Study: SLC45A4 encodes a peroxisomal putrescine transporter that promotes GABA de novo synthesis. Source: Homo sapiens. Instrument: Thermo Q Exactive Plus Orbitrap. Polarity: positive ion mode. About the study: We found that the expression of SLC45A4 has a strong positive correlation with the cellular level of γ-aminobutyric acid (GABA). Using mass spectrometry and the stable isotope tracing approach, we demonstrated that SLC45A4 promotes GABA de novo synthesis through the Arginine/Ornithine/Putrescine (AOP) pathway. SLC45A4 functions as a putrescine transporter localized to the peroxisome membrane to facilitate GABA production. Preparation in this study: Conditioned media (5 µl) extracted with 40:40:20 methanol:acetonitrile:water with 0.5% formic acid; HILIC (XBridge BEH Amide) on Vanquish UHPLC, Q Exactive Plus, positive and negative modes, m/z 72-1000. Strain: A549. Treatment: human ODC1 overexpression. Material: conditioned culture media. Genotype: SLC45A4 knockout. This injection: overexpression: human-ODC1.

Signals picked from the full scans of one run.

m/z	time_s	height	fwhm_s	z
447.347	1084	1.9e5	8	1
469.329	1084	5.3e4	7	-
284.331	1084	3.9e4	12	-
244.264	1085	9.3e4	21	-
101.035	1085	4.4e4	105	-
156.138	1086	1.5e5	243	-
140.107	1087	4.1e4	15	-
219.175	1087	6.6e4	23	-
163.983	1088	4.6e4	51	-
139.095	1088	4.1e4	36	-
142.123	1088	4.1e4	196	-
174.149	1090	5.3e4	154	-
366.139	1090	4.2e4	4	-
112.112	1093	4.5e4	50	-
214.253	1093	4.3e4	21	-
610.185	1099	6.6e4	10	1
663.454	1102	1.5e5	10	1
721.507	1102	1.4e5	11	1
368.425	1102	7.7e4	24	-
384.208	1102	1.9e5	85	-
202.180	1103	1.7e5	173	-
684.203	1106	1.4e5	12	-
686.201	1106	6.5e4	12	-
685.204	1108	8.2e4	11	-
624.236	1109	4.6e4	10	-
158.190	1110	5.1e4	45	-
299.110	1111	9.6e4	107	-
144.138	1115	4.0e4	73	-
649.466	1117	7.0e4	12	-
628.375	1118	7.4e4	15	1
759.222	1119	1.3e5	14	-
760.220	1119	1.0e5	14	1
758.222	1120	1.7e5	15	-
698.255	1125	1.5e5	16	1
182.190	1128	1.2e5	47	-
204.102	1128	4.0e4	190	-
181.134	1129	5.1e4	252	-
833.241	1132	7.9e4	23	-
834.239	1132	6.8e4	21	-
832.240	1132	8.8e4	24	-
256.264	1134	1.1e5	111	-
284.185	1134	4.6e4	171	-
226.055	1136	6.8e4	155	-
228.071	1136	5.8e4	153	-
180.982	1136	4.1e4	147	-
209.013	1137	5.0e4	210	-
294.207	1139	1.2e5	177	-
144.175	1139	8.0e4	118	-
237.159	1139	5.5e4	93	-
115.095	1140	6.0e4	307	-
241.095	1140	7.7e4	155	-
210.185	1140	3.8e4	204	-
214.036	1141	5.4e4	154	-
191.164	1142	4.3e4	180	-
773.274	1143	6.1e4	29	1
240.087	1144	7.7e4	158	-
468.139	1144	4.2e4	100	-
326.196	1145	5.1e4	115	-
151.123	1145	3.9e4	206	-
284.295	1145	6.1e4	129	-
257.190	1145	4.3e4	62	-
772.274	1146	8.1e4	26	-
243.064	1147	7.7e4	113	-
264.144	1147	4.0e4	183	-
247.154	1147	3.8e4	108	-
210.041	1150	9.6e4	184	-
368.064	1150	4.5e4	144	-
287.100	1150	1.1e5	181	-
195.113	1150	9.1e4	181	-
270.073	1150	7.1e4	150	-
297.104	1150	4.0e4	93	-
169.002	1151	4.6e4	147	-
357.096	1152	4.5e4	171	-
199.073	1154	9.8e4	171	-
195.149	1154	4.4e4	202	-
250.180	1154	3.9e4	102	-
325.212	1154	4.2e4	139	-
386.074	1155	5.0e4	173	-
470.155	1156	4.3e4	135	-
253.191	1156	3.8e4	138	-
386.094	1157	5.0e4	161	-
219.174	1157	4.0e4	125	-
220.170	1157	3.8e4	59	-
160.062	1157	1.3e5	152	-
186.185	1157	5.3e4	190	-
103.087	1158	1.0e5	159	-
216.099	1158	4.4e4	185	-
200.057	1158	5.1e4	145	-
84.056	1162	3.9e4	54	-
381.117	1164	4.4e4	143	-
279.074	1164	1.6e5	185	-
548.364	1165	3.9e4	33	-
289.293	1172	4.3e4	149	-
198.062	1173	4.9e4	109	-
344.207	1175	4.2e4	164	-
138.030	1175	1.2e5	164	-
158.190	1177	5.0e4	134	-
504.338	1177	3.9e4	147	-
217.083	1178	5.1e4	159	-
396.128	1181	4.8e4	132	-
